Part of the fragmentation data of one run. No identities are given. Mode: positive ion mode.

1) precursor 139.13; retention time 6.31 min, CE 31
107.07; I=559,
121.05; I=1000,
125.05; I=97,
139.01; I=110

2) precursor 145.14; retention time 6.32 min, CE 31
85.12; I=535,
86.12; I=37,
99.13; I=190,
127.04; I=1000

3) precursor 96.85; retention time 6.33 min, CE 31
67.33; I=61,
69.05; I=1000,
79.11; I=600

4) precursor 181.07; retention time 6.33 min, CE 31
133.17; I=470,
134.15; I=729,
135.11; I=168,
148.08; I=32,
148.99; I=1000,
152.08; I=73,
162.11; I=78,
163.10; I=114

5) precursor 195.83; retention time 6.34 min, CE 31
163.99; I=1000

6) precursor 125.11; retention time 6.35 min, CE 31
93.07; I=72,
107.16; I=1000,
125.06; I=59

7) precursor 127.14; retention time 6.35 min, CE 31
71.19; I=48,
81.08; I=50,
84.12; I=92,
85.18; I=171,
95.17; I=70,
99.10; I=333,
107.97; I=173,
109.05; I=1000,
110.15; I=61,
127.06; I=122

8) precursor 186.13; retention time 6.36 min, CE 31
110.08; I=1000,
126.10; I=132,
139.11; I=139,
140.15; I=145,
153.27; I=123,
153.93; I=708,
157.12; I=216,
167.08; I=849,
168.16; I=455,
169.06; I=347

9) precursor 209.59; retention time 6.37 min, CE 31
139.04; I=588,
163.05; I=796,
167.06; I=663,
176.93; I=592,
177.91; I=1000,
179.97; I=260,
181.10; I=225,
182.04; I=360,
191.05; I=525,
192.05; I=536

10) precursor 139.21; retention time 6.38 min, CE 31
107.06; I=477,
121.06; I=1000,
125.10; I=87,
139.04; I=95

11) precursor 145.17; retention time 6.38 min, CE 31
85.12; I=543,
86.11; I=36,
99.09; I=191,
127.04; I=1000

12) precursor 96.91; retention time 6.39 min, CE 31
55.16; I=182,
68.17; I=87,
69.20; I=1000,
70.34; I=72,
79.14; I=768,
97.24; I=62

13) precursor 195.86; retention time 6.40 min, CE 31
164.05; I=1000

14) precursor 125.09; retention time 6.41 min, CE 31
93.07; I=109,
107.12; I=1000,
125.09; I=93

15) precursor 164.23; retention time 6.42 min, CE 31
107.07; I=48,
117.94; I=240,
131.96; I=1000,
133.13; I=54,
133.98; I=606,
149.91; I=63

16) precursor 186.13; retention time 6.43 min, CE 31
110.07; I=1000,
123.20; I=134,
140.12; I=158,
143.01; I=129,
153.97; I=263,
157.12; I=207,
167.08; I=955,
168.12; I=525,
169.07; I=553,
170.00; I=275

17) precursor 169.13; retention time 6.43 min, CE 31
107.09; I=79,
109.19; I=49,
123.14; I=158,
125.16; I=45,
137.02; I=458,
140.25; I=61,
141.18; I=422,
150.24; I=132,
151.08; I=1000,
152.16; I=72

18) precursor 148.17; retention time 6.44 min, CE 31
88.16; I=50,
101.10; I=139,
102.13; I=439,
121.07; I=364,
129.09; I=578,
130.05; I=1000

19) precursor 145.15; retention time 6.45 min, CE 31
85.08; I=451,
86.15; I=32,
99.10; I=233,
127.04; I=1000

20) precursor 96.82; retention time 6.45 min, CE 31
55.26; I=219,
67.09; I=122,
68.19; I=85,
69.12; I=895,
78.25; I=113,
79.13; I=1000,
87.25; I=64,
97.15; I=105

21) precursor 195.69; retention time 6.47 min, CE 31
164.05; I=1000

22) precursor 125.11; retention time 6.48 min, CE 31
93.04; I=103,
107.03; I=1000,
125.07; I=93

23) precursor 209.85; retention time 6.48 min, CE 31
138.95; I=68,
163.00; I=134,
163.98; I=73,
167.09; I=73,
177.88; I=1000,
180.00; I=34,
181.25; I=31,
182.06; I=38,
191.11; I=63,
192.08; I=63

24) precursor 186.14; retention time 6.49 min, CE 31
110.12; I=965,
123.19; I=118,
139.13; I=138,
140.18; I=183,
153.96; I=197,
157.02; I=252,
167.08; I=1000,
168.21; I=579,
169.06; I=688,
170.13; I=409

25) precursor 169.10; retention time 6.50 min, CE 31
107.13; I=77,
109.13; I=45,
123.16; I=136,
126.11; I=33,
137.03; I=267,
140.22; I=76,
141.13; I=471,
150.24; I=130,
151.10; I=1000,
152.19; I=62

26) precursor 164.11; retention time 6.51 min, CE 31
89.19; I=32,
107.09; I=103,
118.01; I=217,
131.95; I=1000,
133.94; I=609,
144.99; I=37,
146.06; I=32,
149.95; I=52

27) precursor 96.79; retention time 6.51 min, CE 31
55.11; I=308,
68.60; I=112,
69.22; I=492,
79.14; I=1000,
97.00; I=91

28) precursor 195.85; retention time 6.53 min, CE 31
164.05; I=1000

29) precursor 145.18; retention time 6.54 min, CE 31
85.14; I=332,
99.09; I=263,
127.01; I=1000

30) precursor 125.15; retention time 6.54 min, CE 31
93.06; I=110,
107.11; I=1000,
125.03; I=98

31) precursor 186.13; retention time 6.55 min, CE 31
110.11; I=943,
139.11; I=166,
140.12; I=170,
143.08; I=148,
154.04; I=222,
157.03; I=263,
167.09; I=1000,
168.27; I=666,
169.05; I=703,
170.00; I=568

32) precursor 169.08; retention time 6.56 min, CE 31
107.11; I=68,
109.16; I=46,
123.14; I=137,
136.99; I=222,
140.13; I=65,
141.14; I=460,
150.25; I=123,
151.10; I=1000,
152.13; I=61

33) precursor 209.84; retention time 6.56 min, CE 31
139.12; I=58,
163.01; I=170,
164.10; I=78,
167.10; I=70,
177.33; I=66,
177.95; I=1000,
182.03; I=31,
191.01; I=53,
192.12; I=67

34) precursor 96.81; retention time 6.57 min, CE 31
55.06; I=54,
69.17; I=183,
78.14; I=47,
79.11; I=1000,
97.18; I=78

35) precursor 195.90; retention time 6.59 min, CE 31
164.06; I=1000

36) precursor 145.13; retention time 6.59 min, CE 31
85.12; I=370,
99.11; I=252,
127.02; I=1000

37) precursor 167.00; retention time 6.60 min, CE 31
107.07; I=43,
120.09; I=219,
121.18; I=312,
123.14; I=63,
134.01; I=76,
134.96; I=1000,
138.09; I=98,
139.10; I=115,
148.06; I=66,
149.03; I=295

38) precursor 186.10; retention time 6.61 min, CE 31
110.15; I=929,
123.11; I=153,
139.13; I=184,
140.21; I=150,
143.01; I=157,
157.10; I=252,
167.09; I=1000,
168.23; I=556,
169.05; I=651,
170.10; I=725

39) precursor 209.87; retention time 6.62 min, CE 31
139.02; I=56,
163.01; I=140,
163.98; I=78,
167.09; I=47,
177.90; I=1000,
191.07; I=34,
192.01; I=35

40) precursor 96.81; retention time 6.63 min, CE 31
68.32; I=72,
69.07; I=80,
79.09; I=1000

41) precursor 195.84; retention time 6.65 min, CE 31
164.06; I=1000

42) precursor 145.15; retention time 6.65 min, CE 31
85.10; I=355,
99.10; I=260,
127.06; I=1000

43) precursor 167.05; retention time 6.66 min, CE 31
120.09; I=385,
121.11; I=421,
123.13; I=88,
133.95; I=99,
134.96; I=1000,
138.01; I=208,
139.09; I=150,
148.17; I=118,
149.05; I=473,
150.02; I=72

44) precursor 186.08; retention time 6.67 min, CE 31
110.09; I=962,
139.19; I=220,
140.12; I=206,
143.01; I=185,
153.97; I=146,
157.13; I=295,
167.04; I=1000,
168.20; I=661,
169.09; I=888,
170.01; I=751

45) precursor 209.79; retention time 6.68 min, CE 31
139.12; I=59,
163.03; I=171,
164.04; I=65,
167.15; I=64,
177.99; I=1000,
182.03; I=41,
191.14; I=41,
192.07; I=41

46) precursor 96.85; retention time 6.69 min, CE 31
55.26; I=52,
69.20; I=161,
79.07; I=1000

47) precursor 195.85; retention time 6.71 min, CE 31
163.96; I=1000

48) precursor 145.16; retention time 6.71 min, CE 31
85.11; I=402,
99.16; I=246,
127.02; I=1000

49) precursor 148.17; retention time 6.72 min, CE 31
88.07; I=68,
101.08; I=113,
102.11; I=432,
121.05; I=304,
129.05; I=463,
130.08; I=1000,
131.15; I=45

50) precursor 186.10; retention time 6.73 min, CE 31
110.10; I=878,
123.14; I=145,
139.11; I=203,
140.12; I=161,
143.15; I=147,
157.06; I=270,
167.08; I=1000,
168.24; I=674,
169.07; I=771,
170.01; I=862

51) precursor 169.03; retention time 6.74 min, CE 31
107.15; I=81,
109.14; I=50,
123.14; I=167,
137.09; I=95,
140.27; I=67,
141.12; I=432,
150.23; I=129,
151.11; I=1000,
152.11; I=59

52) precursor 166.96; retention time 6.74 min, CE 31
120.09; I=768,
121.17; I=718,
123.04; I=160,
125.15; I=115,
134.01; I=155,
134.99; I=1000,
138.08; I=331,
139.16; I=337,
148.21; I=278,
149.13; I=931

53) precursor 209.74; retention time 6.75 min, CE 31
139.09; I=72,
163.03; I=165,
164.01; I=85,
167.07; I=83,
177.89; I=1000,
179.93; I=31,
182.08; I=36,
191.18; I=66,
192.07; I=46

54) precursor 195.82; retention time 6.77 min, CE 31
163.93; I=1000,
178.04; I=40

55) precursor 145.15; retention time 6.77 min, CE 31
85.10; I=414,
99.16; I=257,
127.03; I=1000

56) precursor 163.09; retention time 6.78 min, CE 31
89.08; I=268,
100.95; I=79,
107.08; I=962,
117.09; I=183,
117.97; I=250,
130.03; I=92,
131.09; I=163,
132.02; I=1000,
133.95; I=662,
145.06; I=263

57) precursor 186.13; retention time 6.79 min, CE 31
110.12; I=707,
120.02; I=131,
123.12; I=162,
139.23; I=146,
143.18; I=151,
157.12; I=205,
167.11; I=690,
168.27; I=545,
169.05; I=697,
170.02; I=1000

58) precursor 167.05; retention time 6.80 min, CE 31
107.03; I=131,
120.09; I=814,
121.08; I=988,
123.08; I=247,
134.96; I=720,
138.11; I=325,
139.12; I=458,
148.17; I=274,
149.04; I=1000,
150.17; I=129

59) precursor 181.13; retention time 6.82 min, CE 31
132.35; I=36,
133.17; I=570,
134.14; I=1000,
135.19; I=279,
149.04; I=606,
152.12; I=108,
153.10; I=40,
162.06; I=94,
163.08; I=165,
164.08; I=40

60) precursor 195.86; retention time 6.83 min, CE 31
163.93; I=1000,
177.01; I=38,
178.03; I=54

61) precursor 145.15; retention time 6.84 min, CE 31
85.10; I=419,
86.11; I=31,
99.11; I=245,
127.04; I=1000

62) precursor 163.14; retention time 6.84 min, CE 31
89.07; I=191,
107.08; I=730,
117.13; I=184,
118.09; I=245,
119.00; I=76,
131.27; I=155,
131.98; I=1000,
133.95; I=691,
145.06; I=228,
146.00; I=97

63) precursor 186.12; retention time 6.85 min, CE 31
110.11; I=453,
120.11; I=104,
123.13; I=148,
139.14; I=119,
142.89; I=181,
157.13; I=149,
167.08; I=571,
168.23; I=337,
169.01; I=604,
170.01; I=1000

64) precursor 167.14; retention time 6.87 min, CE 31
120.16; I=748,
121.13; I=942,
123.10; I=163,
125.11; I=129,
134.96; I=313,
138.11; I=286,
139.06; I=406,
148.16; I=236,
149.09; I=1000,
150.13; I=169

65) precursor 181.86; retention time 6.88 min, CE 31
133.16; I=517,
134.14; I=1000,
135.12; I=400,
136.17; I=65,
149.00; I=274,
153.09; I=48,
154.13; I=127,
162.01; I=37,
163.08; I=100,
164.00; I=176

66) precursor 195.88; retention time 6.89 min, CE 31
149.06; I=33,
151.04; I=49,
154.12; I=42,
163.17; I=102,
163.96; I=1000,
177.09; I=85,
178.06; I=119,
179.05; I=49

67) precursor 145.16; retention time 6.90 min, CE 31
85.11; I=470,
99.10; I=253,
127.04; I=1000

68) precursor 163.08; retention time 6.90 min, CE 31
89.09; I=292,
107.05; I=1000,
117.07; I=200,
118.08; I=130,
131.01; I=91,
132.01; I=652,
133.94; I=383,
144.04; I=91,
145.04; I=260,
145.94; I=134

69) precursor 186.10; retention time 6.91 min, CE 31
110.06; I=478,
120.10; I=124,
123.15; I=124,
139.07; I=123,
142.99; I=189,
157.04; I=178,
167.07; I=588,
168.24; I=383,
169.11; I=538,
170.03; I=1000

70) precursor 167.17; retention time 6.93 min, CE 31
120.06; I=557,
121.10; I=942,
123.08; I=151,
134.96; I=209,
138.16; I=167,
139.17; I=353,
140.20; I=124,
148.21; I=144,
149.04; I=1000,
150.10; I=226

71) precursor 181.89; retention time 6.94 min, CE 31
133.11; I=442,
134.14; I=1000,
135.11; I=420,
136.19; I=57,
149.00; I=102,
153.09; I=31,
154.09; I=120,
163.09; I=89,
164.01; I=197

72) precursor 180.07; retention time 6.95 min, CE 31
132.33; I=140,
133.13; I=813,
134.16; I=774,
135.19; I=208,
146.94; I=102,
151.00; I=558,
152.07; I=445,
161.19; I=226,
162.03; I=561,
163.08; I=1000

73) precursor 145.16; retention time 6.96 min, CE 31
85.10; I=481,
99.09; I=250,
103.17; I=33,
127.02; I=1000

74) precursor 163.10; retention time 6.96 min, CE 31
89.07; I=306,
107.17; I=1000,
117.08; I=236,
118.01; I=106,
131.17; I=113,
131.99; I=346,
133.95; I=251,
144.03; I=102,
145.06; I=266,
146.07; I=166

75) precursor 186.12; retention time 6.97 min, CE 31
104.15; I=99,
110.08; I=434,
120.10; I=114,
123.18; I=129,
143.04; I=174,
157.02; I=123,
167.07; I=489,
168.24; I=359,
169.09; I=527,
170.00; I=1000

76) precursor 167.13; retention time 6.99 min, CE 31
107.12; I=136,
120.08; I=819,
121.10; I=1000,
123.16; I=186,
125.06; I=96,
138.12; I=251,
139.11; I=390,
148.18; I=196,
149.08; I=854,
150.06; I=192

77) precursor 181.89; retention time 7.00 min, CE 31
133.09; I=466,
134.14; I=1000,
135.11; I=367,
136.11; I=46,
149.01; I=50,
153.12; I=35,
154.07; I=99,
161.96; I=30,
163.06; I=92,
164.00; I=252

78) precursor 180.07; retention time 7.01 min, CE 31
132.34; I=106,
133.13; I=760,
134.11; I=706,
135.21; I=156,
147.02; I=61,
150.96; I=517,
152.17; I=377,
161.16; I=224,
162.01; I=585,
163.06; I=1000

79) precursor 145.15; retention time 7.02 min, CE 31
85.11; I=500,
86.13; I=32,
99.10; I=250,
127.11; I=1000

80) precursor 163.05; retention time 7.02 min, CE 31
89.14; I=288,
107.08; I=1000,
117.07; I=195,
119.05; I=76,
131.99; I=185,
133.98; I=119,
135.02; I=76,
143.97; I=109,
145.00; I=224,
146.03; I=161

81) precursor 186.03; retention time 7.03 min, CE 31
110.11; I=448,
120.12; I=146,
123.12; I=102,
139.10; I=103,
143.03; I=178,
157.11; I=164,
167.08; I=535,
168.09; I=300,
169.00; I=545,
169.99; I=1000

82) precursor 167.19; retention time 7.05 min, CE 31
107.22; I=124,
120.10; I=549,
121.12; I=1000,
123.23; I=167,
125.13; I=141,
138.16; I=191,
139.09; I=388,
148.20; I=146,
149.08; I=813,
150.15; I=199

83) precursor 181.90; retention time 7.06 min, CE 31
133.18; I=489,
134.15; I=1000,
135.11; I=426,
136.13; I=67,
153.09; I=32,
154.12; I=118,
161.92; I=32,
163.07; I=114,
163.95; I=322

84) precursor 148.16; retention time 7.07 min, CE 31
88.19; I=58,
101.11; I=100,
102.11; I=431,
121.16; I=62,
129.09; I=426,
130.07; I=1000,
131.14; I=43

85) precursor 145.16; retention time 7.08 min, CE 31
85.11; I=464,
99.03; I=262,
127.03; I=1000

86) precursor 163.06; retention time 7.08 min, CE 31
89.07; I=297,
100.99; I=85,
107.14; I=1000,
117.06; I=217,
131.97; I=101,
133.99; I=77,
135.06; I=68,
144.00; I=149,
145.08; I=260,
145.99; I=193

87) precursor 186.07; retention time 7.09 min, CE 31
104.08; I=110,
110.20; I=480,
120.02; I=151,
139.10; I=157,
142.93; I=203,
157.12; I=151,
167.09; I=599,
168.08; I=280,
169.01; I=534,
170.00; I=1000

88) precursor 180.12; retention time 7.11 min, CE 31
132.34; I=78,
133.14; I=617,
134.14; I=769,
135.14; I=173,
145.13; I=51,
150.96; I=351,
152.07; I=274,
161.01; I=163,
162.02; I=553,
163.14; I=1000

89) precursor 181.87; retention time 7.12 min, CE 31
133.18; I=494,
134.12; I=1000,
135.12; I=429,
136.10; I=67,
153.12; I=32,
154.07; I=103,
162.08; I=34,
163.23; I=145,
164.00; I=358

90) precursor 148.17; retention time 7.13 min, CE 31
88.19; I=50,
101.11; I=95,
102.12; I=448,
121.14; I=51,
129.09; I=408,
130.10; I=1000,
131.12; I=48

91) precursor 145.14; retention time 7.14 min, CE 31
85.12; I=581,
86.11; I=38,
99.09; I=226,
102.00; I=36,
103.11; I=36,
127.07; I=1000

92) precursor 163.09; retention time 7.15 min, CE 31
89.11; I=260,
107.04; I=1000,
117.09; I=191,
119.06; I=69,
132.08; I=83,
134.01; I=62,
135.07; I=57,
144.05; I=98,
145.03; I=232,
145.96; I=316

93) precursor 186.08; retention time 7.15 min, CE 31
104.12; I=115,
110.05; I=468,
123.23; I=113,
139.10; I=119,
143.06; I=152,
157.10; I=129,
167.06; I=580,
168.09; I=288,
169.01; I=494,
170.05; I=1000

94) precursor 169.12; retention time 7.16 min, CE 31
107.20; I=64,
109.25; I=96,
123.13; I=163,
140.24; I=69,
141.14; I=389,
150.43; I=174,
151.09; I=1000,
152.07; I=48

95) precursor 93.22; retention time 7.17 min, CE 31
57.09; I=108,
75.14; I=1000

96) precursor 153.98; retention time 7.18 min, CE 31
93.13; I=44,
95.12; I=89,
107.10; I=78,
109.12; I=132,
121.07; I=46,
125.07; I=58,
126.17; I=43,
135.09; I=371,
135.96; I=1000,
137.13; I=32

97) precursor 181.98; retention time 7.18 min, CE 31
133.14; I=456,
134.11; I=1000,
135.12; I=437,
136.16; I=60,
152.99; I=54,
154.09; I=118,
162.07; I=43,
163.26; I=145,
163.98; I=453,
164.99; I=33

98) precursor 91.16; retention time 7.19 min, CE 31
73.14; I=1000

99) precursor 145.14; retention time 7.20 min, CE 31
85.11; I=596,
86.20; I=42,
99.10; I=227,
127.07; I=1000

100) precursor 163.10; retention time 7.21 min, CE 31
89.07; I=279,
100.97; I=71,
107.12; I=1000,
117.06; I=233,
119.06; I=56,
131.98; I=81,
135.07; I=58,
144.00; I=115,
145.12; I=261,
145.96; I=291

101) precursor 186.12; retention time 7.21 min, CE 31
110.12; I=518,
120.10; I=130,
123.20; I=133,
139.16; I=127,
142.96; I=189,
157.15; I=156,
167.07; I=547,
168.26; I=382,
169.11; I=503,
170.09; I=1000

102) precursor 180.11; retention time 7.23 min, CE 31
132.19; I=85,
133.10; I=676,
134.14; I=927,
135.14; I=201,
137.09; I=46,
150.97; I=329,
152.05; I=296,
161.21; I=222,
162.07; I=743,
163.06; I=1000

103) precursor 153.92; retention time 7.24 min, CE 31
93.10; I=58,
95.06; I=101,
107.09; I=98,
108.22; I=33,
109.21; I=148,
121.14; I=50,
125.06; I=77,
126.20; I=34,
135.07; I=428,
135.95; I=1000

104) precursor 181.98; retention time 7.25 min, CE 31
133.13; I=485,
134.14; I=1000,
135.11; I=433,
136.17; I=56,
153.22; I=41,
154.10; I=103,
161.99; I=32,
163.25; I=157,
163.98; I=389

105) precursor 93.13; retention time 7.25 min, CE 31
57.14; I=103,
75.09; I=1000

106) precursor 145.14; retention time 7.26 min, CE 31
85.13; I=668,
86.19; I=42,
99.12; I=212,
103.13; I=36,
127.05; I=1000

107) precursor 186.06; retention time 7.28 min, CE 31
110.10; I=443,
120.07; I=119,
139.12; I=129,
140.14; I=109,
142.89; I=175,
157.07; I=159,
167.08; I=567,
168.07; I=296,
169.04; I=526,
170.01; I=1000

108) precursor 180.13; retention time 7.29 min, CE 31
132.13; I=107,
133.13; I=846,
134.17; I=957,
135.16; I=197,
145.06; I=62,
150.94; I=317,
152.08; I=319,
161.08; I=157,
162.03; I=568,
163.11; I=1000

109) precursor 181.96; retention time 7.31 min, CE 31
133.14; I=519,
134.14; I=1000,
135.15; I=421,
136.19; I=52,
153.08; I=30,
154.15; I=103,
163.24; I=136,
163.97; I=333

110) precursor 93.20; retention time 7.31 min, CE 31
57.20; I=123,
74.57; I=94,
75.17; I=1000

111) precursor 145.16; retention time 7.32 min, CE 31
85.11; I=752,
86.16; I=55,
99.06; I=225,
102.04; I=30,
103.11; I=42,
127.02; I=1000

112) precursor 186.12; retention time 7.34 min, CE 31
110.09; I=496,
120.04; I=119,
123.18; I=138,
139.11; I=138,
142.87; I=187,
157.08; I=162,
167.09; I=557,
168.18; I=315,
169.07; I=599,
170.03; I=1000

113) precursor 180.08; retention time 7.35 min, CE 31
132.12; I=77,
133.15; I=716,
134.13; I=723,
135.21; I=157,
145.07; I=65,
150.93; I=343,
152.10; I=316,
161.06; I=152,
162.07; I=619,
163.08; I=1000

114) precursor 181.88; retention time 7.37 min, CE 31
133.16; I=476,
134.14; I=1000,
135.12; I=403,
136.17; I=53,
153.13; I=42,
154.06; I=115,
161.99; I=31,
163.18; I=130,
164.01; I=277

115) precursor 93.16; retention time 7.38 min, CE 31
57.17; I=102,
75.04; I=1000

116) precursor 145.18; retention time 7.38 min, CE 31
85.12; I=773,
86.09; I=54,
99.10; I=198,
103.19; I=41,
127.05; I=1000

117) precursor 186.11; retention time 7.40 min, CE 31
110.08; I=453,
120.04; I=126,
123.25; I=126,
139.17; I=128,
143.10; I=134,
157.10; I=117,
167.09; I=529,
168.18; I=356,
169.05; I=523,
170.10; I=1000

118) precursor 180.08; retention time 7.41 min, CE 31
132.09; I=82,
133.12; I=693,
134.13; I=764,
135.19; I=145,
145.18; I=51,
151.01; I=324,
152.07; I=364,
161.14; I=165,
162.06; I=525,
163.08; I=1000

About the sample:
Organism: Rattus norvegicus
Mass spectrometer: Thermo Q Exactive Orbitrap
Material: brain tissue
Method: positive mode, reversed phase C18-PFP
This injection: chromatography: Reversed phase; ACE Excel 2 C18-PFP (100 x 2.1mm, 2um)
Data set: Cocaine administration and withdrawal
